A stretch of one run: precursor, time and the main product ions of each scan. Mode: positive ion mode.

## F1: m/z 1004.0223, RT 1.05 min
377.0055 69
382.9465 78
424.4582 117
460.9079 97
474.9957 104
498.4994 120
519.4966 75
546.7145 84
582.9029 72
668.3720 104
686.8220 78
702.5273 98
710.8429 98
747.0281 97
789.7295 85
921.1900 90
922.0506 71
934.8505 84
943.9926 999
944.9747 135
945.9349 84
987.9601 166

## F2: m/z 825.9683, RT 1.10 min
452.7728 90
473.2672 130
478.8041 75
502.8582 106
549.7383 96
594.8551 96
603.2882 60
609.8936 144
612.0480 89
624.9230 76
630.9152 142
632.1040 96
646.9532 103
652.7390 78
670.4404 75
672.6249 119
692.1379 147
694.0391 183
704.7728 66
714.1102 105
821.9988 161
825.9651 999

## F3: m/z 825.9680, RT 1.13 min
373.8573 59
446.9832 95
449.7540 62
460.9853 51
500.8972 126
542.8318 75
580.1157 60
615.0090 128
615.7879 101
616.4249 66
623.0355 62
636.0228 131
645.9162 60
646.8264 66
652.9285 143
656.6044 80
693.9549 64
723.2708 58
728.1803 63
746.0417 63
822.0217 250
825.9702 999

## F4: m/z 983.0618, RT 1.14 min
209.0318 125
283.0999 96
389.9441 121
409.8669 134
420.9295 86
433.9466 101
488.9178 93
669.2897 73
672.7731 103
722.1660 76
758.9442 89
801.8717 78
807.9879 75
850.9555 76
897.7516 93
899.1201 130
920.9886 72
922.0047 999
922.9932 145
923.0279 121
943.9952 303
945.0179 97

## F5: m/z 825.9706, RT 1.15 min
250.1536 43
286.9717 147
339.6761 42
340.7339 51
400.0618 36
422.8085 54
428.8714 82
472.3333 110
480.9374 52
566.7428 70
574.7980 56
592.4018 93
616.8566 142
637.8405 40
686.8184 52
694.7032 58
695.9379 101
742.7747 50
817.8506 65
822.0313 57
823.0551 50
825.9693 999

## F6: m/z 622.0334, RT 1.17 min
332.9426 62
334.9110 92
393.9768 62
415.9625 68
429.0142 169
475.0308 89
475.9955 67
522.8230 93
550.8015 85
622.0270 999

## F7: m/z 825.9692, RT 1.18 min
357.9086 61
407.8993 48
433.0154 68
465.0847 85
511.8561 63
524.9658 133
545.9296 85
571.9661 69
580.6830 77
588.3800 79
593.0012 58
595.7778 62
628.5303 47
629.4404 49
648.9179 71
655.1434 79
695.9491 55
711.8217 100
731.4124 61
755.3218 58
822.0108 61
825.9731 999

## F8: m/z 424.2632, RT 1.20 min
192.8473 131
224.9484 74
249.1572 999
278.9241 46
295.1892 85
313.1974 92
324.1211 77
331.8959 85
337.1787 82
362.8510 184
393.1993 66
407.2040 151

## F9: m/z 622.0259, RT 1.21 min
246.0795 76
250.0301 88
250.9154 122
262.9387 82
269.9311 88
282.9075 82
310.9419 102
331.2146 118
351.9644 87
384.9365 55
393.9603 64
407.9942 105
413.7995 77
415.1401 78
431.9337 93
458.9253 58
473.9961 64
475.8914 75
477.9721 136
479.1675 77
540.0026 217
622.0304 999

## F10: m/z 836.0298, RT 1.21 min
237.1452 93
292.0104 106
318.9764 73
417.0861 93
421.8051 91
519.8237 106
526.9569 115
530.7093 97
530.9637 93
532.8178 145
564.6488 100
608.8921 130
609.9642 74
618.5765 87
660.8658 106
675.9715 121
681.6301 78
798.6323 195
803.2919 100
807.9969 999
808.9950 151
836.0220 285

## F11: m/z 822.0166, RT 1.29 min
440.9102 166
516.7682 161
516.9715 118
523.7842 154
524.8318 154
530.8806 170
534.9600 220
564.9971 151
590.8672 140
595.1274 159
596.1585 149
627.9861 125
640.9493 133
661.0022 125
680.7293 116
691.0350 151
693.9839 225
695.6560 114
739.1720 232
792.0425 116
809.7148 118
822.0280 999

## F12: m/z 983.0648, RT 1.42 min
387.0714 217
406.8854 154
425.0141 234
474.9726 95
485.3677 112
521.9985 221
565.0457 133
645.6568 89
696.7321 114
727.5269 103
735.1258 93
774.6409 112
776.7663 116
792.8052 99
798.8682 171
847.5076 99
850.9713 213
922.0048 999
922.9944 360
923.0363 274
943.9873 181
944.9951 129

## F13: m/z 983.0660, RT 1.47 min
231.0849 70
367.0126 52
476.3856 69
524.5190 123
545.1239 83
654.8207 48
663.7911 61
701.8981 72
702.7242 72
728.4164 57
730.6067 47
765.6598 58
766.0045 54
774.6248 46
789.9950 59
922.0121 999
923.0156 81
924.2715 50
943.9698 178
944.0494 119
944.9909 68
950.1734 49

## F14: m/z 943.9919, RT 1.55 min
306.2450 38
329.1311 27
400.0270 61
412.0552 36
415.8624 66
423.8603 41
482.0205 51
489.4922 60
492.9188 40
575.6522 41
697.5786 41
712.7146 36
722.6492 26
732.9107 22
733.0214 39
740.6416 23
774.9478 33
838.1843 28
845.5447 45
849.1388 36
928.6320 26
943.9862 999

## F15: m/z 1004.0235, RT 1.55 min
286.1021 77
364.0495 133
604.8704 81
610.7713 69
664.8943 38
673.7716 43
702.7686 48
716.7857 86
734.9377 70
766.6686 68
768.7357 53
783.6992 47
786.1597 77
799.7616 64
830.9744 80
855.6073 77
890.0756 39
902.9918 92
943.9935 999
944.1044 54
944.9957 105

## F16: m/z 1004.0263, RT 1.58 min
283.1030 136
353.0077 116
407.0674 106
411.9456 182
446.8998 140
493.5245 160
494.0197 177
598.2195 95
657.6472 152
729.9182 133
754.3959 109
777.9287 99
784.5120 109
832.7272 150
857.8839 169
858.0216 97
921.9968 245
943.9957 999
944.3801 102
944.9949 326
949.6649 124
998.6274 141

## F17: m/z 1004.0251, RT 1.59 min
238.1099 68
261.9401 57
368.2451 60
375.1339 60
454.5260 62
457.0554 122
461.9594 59
539.5033 64
541.7819 57
547.5305 91
613.1078 75
626.9289 52
686.9100 59
696.8429 60
737.9228 58
800.8382 50
832.7617 69
886.8807 66
887.2183 75
922.0051 64
943.9940 999
944.9999 208

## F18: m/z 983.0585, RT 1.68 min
225.0432 119
289.2211 136
489.0536 180
521.9979 248
542.9124 115
558.1738 125
701.7153 153
703.8533 161
704.6903 136
764.9376 142
768.8330 104
778.7570 115
782.9904 201
787.1633 182
802.8837 151
809.2227 216
845.0548 106
922.0139 999
923.0009 634
924.0248 125
943.9946 284
978.0012 125

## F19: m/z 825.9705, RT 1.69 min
270.9180 86
322.9510 72
331.1979 72
413.9327 66
444.7978 84
453.0188 72
474.0753 66
532.9408 73
549.0490 62
606.6356 58
624.7405 68
629.0471 94
660.9082 82
693.9542 66
694.1309 98
701.7388 93
707.2264 88
714.0544 61
719.9922 74
822.0181 88
823.0284 78
825.9646 999

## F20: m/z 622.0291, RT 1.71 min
332.9294 113
361.0474 75
364.9585 110
382.9288 61
406.9395 94
455.9913 53
475.9962 148
477.9903 80
478.9847 78
480.8155 92
491.8188 85
492.2117 68
506.9775 48
540.0131 366
543.0294 103
550.9388 90
605.0620 45
622.0288 999

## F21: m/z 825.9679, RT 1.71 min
233.1352 134
291.1243 167
303.9303 215
304.2703 68
373.0174 90
391.9276 87
533.0908 62
567.2942 103
568.0162 111
574.4136 233
575.2183 113
595.7462 122
644.7480 71
650.9036 164
693.9844 51
735.8277 94
801.1635 87
822.0186 198
823.0290 68
825.9626 999

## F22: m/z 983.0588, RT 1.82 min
468.1244 106
622.8524 127
634.8189 91
639.8035 86
646.9490 81
666.9061 111
694.2077 93
721.9379 106
728.7700 79
736.7277 79
739.1273 111
748.9805 103
759.7746 107
763.3749 88
798.8916 81
800.7836 89
879.5352 141
922.0049 999
922.3999 84
923.0046 88
924.0117 139
944.0046 362

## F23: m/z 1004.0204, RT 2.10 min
247.1253 150
413.2558 121
425.1087 57
528.4987 228
534.9602 100
551.8179 128
586.7643 60
682.6556 115
686.9504 68
693.1727 100
704.8063 79
720.8087 105
733.6042 108
754.1294 124
775.7718 76
831.2218 66
881.9597 81
922.0144 78
943.9944 999
944.9083 71
944.9923 281

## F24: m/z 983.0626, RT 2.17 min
417.0327 163
417.2377 65
417.3734 75
417.8006 52
514.9065 90
562.3682 170
625.7615 83
638.7755 108
707.9066 83
769.1625 110
769.6197 100
812.8364 76
822.9228 68
835.6746 78
867.8320 86
922.0134 999
922.9885 289
923.0496 274
943.9952 254
949.9941 83

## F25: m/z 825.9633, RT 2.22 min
305.9562 108
358.8987 87
403.2216 79
406.9967 126
416.8000 70
500.7827 123
509.5516 110
517.9510 121
581.9313 73
592.8051 104
612.8360 86
617.5519 96
622.9045 86
673.7986 76
693.7275 74
693.9846 74
712.0187 70
746.2405 73
747.0370 99
778.8471 76
822.0276 178
825.9646 999

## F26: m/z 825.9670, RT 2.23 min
313.2201 86
423.9283 71
428.9331 146
482.7560 80
488.7211 79
498.8927 75
499.8418 80
526.8582 70
572.9113 89
576.1309 69
583.1202 157
587.0256 87
622.9611 51
633.8074 102
648.7314 80
656.5053 81
656.8816 50
658.5957 77
693.9832 124
698.7080 72
822.0195 100
825.9719 999

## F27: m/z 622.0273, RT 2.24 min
254.9165 86
257.1415 150
304.9672 102
318.9876 138
320.9197 137
324.9221 100
336.0607 77
383.0273 118
387.8603 107
399.8684 81
412.8299 104
426.9136 109
453.2741 115
460.4377 95
477.0007 120
505.9075 102
514.9839 89
540.0230 161
557.0793 76
559.2972 122
605.9150 84
622.0258 999

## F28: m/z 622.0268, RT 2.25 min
199.0532 139
290.9704 148
318.9155 83
323.2491 140
345.9935 173
346.8188 114
404.8688 176
426.0937 129
453.8275 85
465.1847 103
468.9313 101
475.9987 57
479.0923 152
491.0688 86
491.1964 181
520.9342 181
538.2328 72
539.9973 184
558.0150 78
622.0286 999

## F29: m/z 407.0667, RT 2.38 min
215.0275 999
216.0212 63
217.0258 126
220.9748 107
225.0379 49
230.0385 116
275.0714 74
289.1465 130

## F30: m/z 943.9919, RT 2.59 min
279.0915 74
300.1236 82
301.0862 76
302.0774 96
321.1714 88
325.1669 98
376.9756 87
425.8391 78
486.0698 103
498.9837 108
499.4863 85
507.6504 94
512.7501 104
619.7482 90
640.4794 86
692.6830 74
703.1726 115
730.7600 70
758.9577 76
811.0611 87
922.0283 112
943.9913 999

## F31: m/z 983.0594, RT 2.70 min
273.0288 101
366.1377 86
419.0239 90
434.9558 136
461.8927 97
498.9525 105
503.0935 90
526.5039 135
541.1721 89
554.9358 87
648.0054 135
685.0231 91
706.4696 96
714.8549 85
725.9755 79
760.8975 101
788.8543 89
794.6689 93
922.0228 999
922.9928 162
944.0164 94
944.9983 116

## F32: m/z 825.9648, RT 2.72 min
258.9627 154
280.9970 148
283.9309 127
294.8980 135
304.9475 161
446.3912 192
474.8919 93
486.2797 89
492.9997 102
532.8401 79
539.8762 95
561.1143 105
574.7565 86
583.2117 99
614.7992 101
713.0926 131
724.9129 103
730.7531 86
760.1722 123
821.9904 102
823.0312 95
825.9643 999

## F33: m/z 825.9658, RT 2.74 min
243.0577 149
266.9894 123
335.1080 99
348.9955 145
354.8373 120
360.9012 99
469.9465 82
473.9634 153
475.0166 89
515.0088 85
557.1277 126
566.3472 123
609.7043 111
624.4243 105
630.8345 96
638.2126 104
642.8638 108
658.7356 82
693.9582 120
817.9716 89
823.0239 111
825.9650 999

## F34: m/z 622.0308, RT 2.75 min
193.0635 128
284.1902 92
304.9307 119
327.1046 96
342.9935 92
374.3288 111
389.9867 103
412.8812 100
415.9756 92
426.1965 135
441.8391 95
442.8196 73
447.0224 73
457.2521 121
483.0024 157
490.8770 82
545.1289 127
551.8312 119
558.0189 109
577.2570 87
585.3737 90
622.0287 999

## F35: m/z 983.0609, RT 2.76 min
341.0880 72
357.6813 105
399.9062 177
443.9267 106
458.2300 102
540.1712 93
567.8479 100
604.0986 164
652.8932 100
659.1759 119
662.3981 85
729.6442 96
785.9784 92
799.4338 116
799.6662 69
818.1739 100
852.9226 78
871.1246 73
922.0073 999
922.9925 161
944.0179 137
957.9504 81

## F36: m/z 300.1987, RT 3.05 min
199.0763 102
201.0163 137
202.1074 999
216.1217 479
233.0714 77
239.0900 207
243.1408 85
245.2242 172
257.0649 87
257.2244 137
268.9989 48

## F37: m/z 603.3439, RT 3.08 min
232.9167 110
235.0844 74
269.1337 89
349.1832 112
356.8590 190
374.0266 86
375.0521 74
386.2924 67
389.0216 103
430.9870 71
454.9259 80
485.2852 121
486.2845 151
487.2842 87
535.2927 90
536.0485 93
563.0592 90
567.3630 999
568.3669 165
568.4033 235
569.3669 93
600.3833 109

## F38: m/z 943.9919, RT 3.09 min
357.8802 41
364.1810 51
387.9803 53
396.4852 77
424.4795 58
433.4964 83
434.2297 44
436.0193 83
442.4972 100
497.1270 61
516.8892 48
524.8434 53
548.7847 56
577.7653 50
578.8524 72
595.5259 44
618.8669 48
760.9781 90
772.8860 59
787.9200 44
901.9996 83
943.9907 999

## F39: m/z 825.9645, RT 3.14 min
218.1080 111
320.9920 129
438.8773 146
448.8882 89
508.6763 113
536.0162 103
547.3990 90
564.0930 83
565.0037 113
612.8799 94
625.3397 117
634.8890 115
637.9750 94
639.3109 84
645.9060 94
647.3919 97
653.7348 101
657.0313 118
702.7142 100
734.6033 93
800.2159 138
825.9680 999

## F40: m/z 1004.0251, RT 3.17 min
446.4903 79
515.6843 114
516.9061 84
586.7068 74
655.9719 119
661.8743 69
663.9048 140
687.9980 72
715.9200 93
723.8399 79
730.9494 74
751.0426 73
760.0864 88
776.6400 67
781.4745 93
786.9316 105
790.9969 152
822.8627 101
927.9262 122
942.6682 65
943.9913 999
945.0035 316

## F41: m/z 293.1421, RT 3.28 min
189.0585 87
196.0866 519
202.1015 90
216.1707 113
233.0744 128
249.1107 48
251.8956 108
259.0800 95
268.0513 123
268.9038 70
271.1373 140
277.0714 100
293.1390 999

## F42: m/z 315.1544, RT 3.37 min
166.8832 95
169.8939 85
195.1011 80
196.0888 132
207.0571 66
212.9846 134
213.1613 56
233.0664 127
240.1172 99
251.0773 136
262.1203 102
277.1078 143
293.1425 282
294.1419 138
315.1575 999

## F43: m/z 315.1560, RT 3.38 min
183.0789 116
189.0430 297
201.1229 405
202.0993 267
203.1076 508
217.0441 288
218.0961 530
230.9944 409
239.1290 345
251.8431 155
255.1188 288
262.1371 530
274.9216 258
278.8807 478
285.2814 336
293.1464 999
296.1988 284
298.9470 297
303.1181 232
310.9424 241
313.1624 310

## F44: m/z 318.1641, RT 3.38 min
181.0969 626
189.0385 418
208.0603 641
216.1355 559
225.1208 671
230.9454 552
234.1039 760
237.0551 373
241.0951 671
255.2116 477
262.2360 701
263.0775 462
282.9666 701
298.2029 529
304.1112 320
315.1799 447
316.1574 999

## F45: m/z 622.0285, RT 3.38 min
242.9518 80
249.0580 128
270.9217 117
289.9928 114
291.9308 107
292.9189 133
336.8708 117
367.3005 45
399.8785 86
456.8130 156
464.1147 89
470.8521 161
488.9678 68
512.9929 117
517.2155 63
522.8337 63
535.0658 145
540.0059 216
541.9850 97
558.0270 96
607.2807 42
622.0292 999

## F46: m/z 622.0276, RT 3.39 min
290.9214 82
316.0341 95
341.1065 84
353.9555 106
371.9251 95
378.8916 84
401.9171 126
408.9806 111
412.8095 75
429.2841 87
453.1567 113
463.1156 68
466.2742 86
512.9543 72
518.0149 75
537.1175 95
540.0031 73
541.0178 87
558.0047 80
604.7769 122
611.2614 73
622.0309 999

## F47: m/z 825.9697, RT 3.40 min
305.0958 74
387.1377 81
445.0321 86
453.2068 62
468.0472 135
477.8805 121
493.0399 70
514.8826 119
568.0249 125
624.9965 150
635.7361 143
636.8390 62
638.1474 86
656.9439 154
679.3275 128
692.7106 102
708.3242 59
735.3047 94
747.4577 67
770.3278 73
822.0263 123
825.9696 999

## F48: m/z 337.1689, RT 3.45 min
190.9821 337
196.0855 203
218.1038 215
227.1072 175
229.0733 330
231.1484 266
254.9495 221
277.0912 208
303.1368 177
315.1591 368
321.2155 188
333.1846 241
335.1382 140
337.1647 999

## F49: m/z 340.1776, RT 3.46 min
220.0932 850
221.0932 669
222.1251 578
251.8877 528
256.2689 999
284.7071 215
286.1824 595
307.1870 429
309.1950 388
315.6690 619
322.1192 314
331.1809 652
337.1794 636
338.3429 595

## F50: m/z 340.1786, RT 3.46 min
229.0750 643
246.9744 635
253.1741 508
256.2636 229
257.2654 517
261.1210 533
265.1671 643
270.1468 601
276.9926 533
278.9360 533
280.8982 991
288.9481 559
301.0868 652
313.2043 703
315.6609 440
326.9133 457
337.6592 999

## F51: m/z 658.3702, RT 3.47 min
206.9426 84
244.1335 96
261.1402 54
274.1269 114
330.8920 71
331.1532 51
332.9307 55
338.1398 53
370.7863 80
392.8649 52
402.8196 52
426.2477 67
479.0067 53
486.7710 49
507.0255 74
508.9990 49
540.4880 54
560.8353 88
564.9398 58
580.7349 58
622.7302 64
658.3672 999

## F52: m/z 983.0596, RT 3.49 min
297.9489 108
331.1637 122
360.9466 112
427.4081 170
479.9382 146
504.1066 125
518.7635 176
620.6720 142
640.8664 138
652.2285 113
657.1484 150
660.5411 105
666.7410 113
689.8881 135
692.8314 188
833.2939 112
849.3353 103
922.0118 999
922.9500 108
923.0559 105
924.0225 161
943.9937 293

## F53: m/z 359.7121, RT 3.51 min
196.0870 209
201.9391 124
202.1062 207
203.1133 184
216.1248 999
218.1348 240
231.0979 204
233.0649 192
242.1406 212
266.9652 172
278.0878 189
298.2418 149
312.1971 184
321.1187 252
324.2138 172
337.1685 179
341.2513 184
344.9712 255
347.1348 169
354.1679 126
357.1204 283
357.2357 199

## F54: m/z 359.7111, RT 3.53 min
177.1121 317
202.1097 812
216.1221 999
217.1100 406
218.0947 370
239.1611 241
253.1559 227
256.9392 290
262.1251 620
280.0965 384
283.1981 187
284.1435 500
284.1856 317
292.9258 334
293.0571 326
302.8837 348
315.1620 339
321.1154 401
324.1258 161
331.2106 549
337.1775 375
342.1750 312

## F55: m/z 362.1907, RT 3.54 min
195.0981 348
243.9910 681
262.0601 749
265.0671 999
267.1134 969
300.2537 371
304.0047 197
305.1243 484
307.1156 507
315.2006 431
346.9678 741
360.6844 613
362.1864 681

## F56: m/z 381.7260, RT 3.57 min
214.9794 394
231.0517 619
237.0203 469
249.8820 510
256.7428 211
257.9995 360
264.9226 428
277.0844 333
278.0264 544
285.0731 285
297.0263 245
305.1665 503
306.2253 374
306.9973 476
307.6689 720
324.7053 231
336.0606 428
337.1837 781
349.1580 469
359.1743 999
359.6879 551
371.2229 408

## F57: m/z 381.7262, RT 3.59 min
168.1059 501
207.0527 315
219.9751 388
221.1328 279
233.0740 732
245.1161 396
251.0806 396
252.0852 247
259.0847 190
262.1259 821
283.0933 522
285.7862 380
287.0178 328
290.8837 218
293.1042 255
302.1303 275
302.1980 231
312.8997 142
322.1185 202
348.9449 303
359.1846 999
375.1894 267

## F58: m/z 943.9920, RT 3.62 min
205.0069 82
218.1226 80
223.1109 107
253.1924 93
279.1402 75
424.4683 128
426.8664 69
466.5583 97
479.9867 79
480.4663 68
489.4853 65
531.8807 64
536.9920 75
648.8815 92
655.8605 67
712.9047 83
722.8314 63
724.6364 64
790.0037 132
891.1287 62
903.0190 77
943.9951 999

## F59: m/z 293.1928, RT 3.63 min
184.1306 145
198.0769 160
211.1252 165
212.0945 363
213.0979 117
213.1183 103
216.1162 110
229.1218 119
230.0637 130
230.0796 145
230.1066 999
231.1120 140
235.0140 168
239.1056 117
240.1082 110
248.1186 470
257.1144 209
273.1163 128
273.8741 133
274.9515 126
275.0833 116
275.1314 165

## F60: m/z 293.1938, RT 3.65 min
175.1147 112
184.0403 160
184.1172 189
194.0874 431
196.0853 104
202.1054 129
212.0966 303
220.0199 99
230.1078 683
230.9541 109
231.1111 319
237.1138 106
248.1175 999
249.1287 208
254.8524 156
257.1150 353
262.1011 101
266.0782 94
270.9748 120
274.8942 104
274.9479 122
278.0593 107

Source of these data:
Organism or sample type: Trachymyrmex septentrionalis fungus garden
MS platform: maXis
Method: C18 reversed phase, ESI, maXis Q-TOF
Material: fungus garden
Extract: dichloromethane/methanol
Project: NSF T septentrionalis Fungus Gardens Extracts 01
